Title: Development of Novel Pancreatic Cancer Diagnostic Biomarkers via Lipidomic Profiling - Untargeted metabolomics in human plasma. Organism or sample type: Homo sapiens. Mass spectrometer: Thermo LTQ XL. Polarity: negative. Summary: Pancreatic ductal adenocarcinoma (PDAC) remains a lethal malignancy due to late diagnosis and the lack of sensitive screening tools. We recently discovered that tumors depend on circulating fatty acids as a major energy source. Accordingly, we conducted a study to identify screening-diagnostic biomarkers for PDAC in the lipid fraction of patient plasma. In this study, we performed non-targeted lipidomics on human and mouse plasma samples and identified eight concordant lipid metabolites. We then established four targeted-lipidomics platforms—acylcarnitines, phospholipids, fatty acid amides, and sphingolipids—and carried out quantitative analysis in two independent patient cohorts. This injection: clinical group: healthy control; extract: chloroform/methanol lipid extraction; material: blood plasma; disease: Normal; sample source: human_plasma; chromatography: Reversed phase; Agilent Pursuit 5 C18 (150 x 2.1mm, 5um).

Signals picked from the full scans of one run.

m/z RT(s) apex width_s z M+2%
748.5 450 2.3e5 8 1 -
130.0 450 5.2e4 5 - -
181.0 451 3.2e4 7 - -
381.4 452 4.1e4 12 - -
437.4 452 2.8e4 8 - -
698.5 453 7.8e4 5 1 -
344.0 453 6.9e4 14 - -
271.2 453 3.8e4 15 - -
285.2 453 3.4e4 14 - -
299.3 453 3.3e4 15 - -
201.1 453 3.1e4 27 - -
313.3 453 3.0e4 7 - -
327.3 453 2.9e4 13 - -
243.2 453 3.5e4 15 - -
157.0 453 3.5e4 7 - -
293.2 453 3.4e4 6 - -
257.2 453 3.3e4 16 - -
229.2 454 3.4e4 23 - -
187.1 454 3.8e4 11 - -
786.6 455 3.0e4 6 - -
812.6 458 3.3e4 7 - -
816.6 460 2.0e4 4 - -
775.6 461 8.2e4 7 1 -
838.6 461 1.2e4 3 - -
778.6 464 2.8e4 6 - -
878.6 465 2.3e4 6 1 -
115.1 469 8.4e3 8 - -
804.6 472 1.5e5 12 1 14
854.6 481 6.1e4 9 1 -
113.0 482 1.3e5 8 - -
91.0 482 3.1e4 12 - -
250.1 483 9.2e4 94 - -
155.0 483 4.7e4 140 - -
103.0 483 4.1e4 17 - -
129.0 483 3.0e4 45 - -
111.0 483 1.9e4 26 - -
831.6 490 6.9e4 18 - -
830.6 493 1.5e5 18 - -
832.6 493 2.1e4 15 - -
774.5 498 1.8e4 7 - -
249.0 505 2.0e4 6 - -
750.5 510 5.4e4 8 1 -
271.2 510 1.7e4 13 - -
163.0 511 1.6e4 66 - -
856.6 514 4.5e4 14 1 -
726.5 522 2.5e4 8 - -
131.1 524 2.3e4 53 - -
113.0 525 4.1e5 42 - -
145.1 525 3.4e4 53 - -
159.1 525 3.3e4 53 - -
103.0 525 3.0e4 11 - -
229.2 525 2.9e4 41 - -
138.0 525 2.6e4 54 - -
215.2 525 2.2e4 42 - -
130.0 525 2.2e4 8 - -
243.2 525 2.1e4 50 - -
181.0 526 4.9e4 20 - -
249.0 526 3.7e4 13 - -
219.0 526 1.7e4 8 - -
173.1 527 8.1e4 48 - -
187.1 527 4.1e4 37 - -
201.1 527 3.2e4 49 - -
157.0 527 2.0e4 16 - -
257.2 527 2.0e4 36 - -
271.2 527 1.7e4 14 - -
91.0 534 3.4e4 16 - -
803.6 535 8.6e4 11 1 -
830.6 535 2.5e4 22 - -
829.6 538 4.7e4 22 - -
103.0 538 1.7e4 4 - -
111.0 544 2.2e4 18 - -
129.0 544 1.9e4 10 - -
832.6 545 5.2e4 14 1 -
855.7 552 5.1e4 18 1 -
131.1 560 1.2e4 17 - -
105.0 571 1.4e4 13 - -
238.9 572 1.5e4 11 - -
170.9 573 1.1e4 7 - -
187.1 579 4.3e4 16 - -
131.1 579 2.3e4 16 - -
817.6 580 3.3e4 13 - -
271.2 590 1.9e4 20 - -
173.1 590 8.3e4 48 - -
187.1 590 5.0e4 3 - -
229.2 590 3.3e4 48 - -
215.2 590 2.6e4 47 - -
138.0 590 2.6e4 31 - -
139.0 590 2.1e4 13 - -
843.7 600 3.9e4 15 - -
201.1 600 3.7e4 48 - -
159.1 600 3.4e4 49 - -
293.2 601 2.4e4 45 - -
187.1 603 4.5e4 13 - -
257.2 603 2.3e4 45 - -
157.0 606 3.2e4 46 - -
113.0 611 5.8e5 65 - -
249.0 611 1.1e5 35 - -
103.0 611 7.1e4 38 - -
130.0 611 6.7e4 24 - -
316.9 611 4.0e4 21 - -
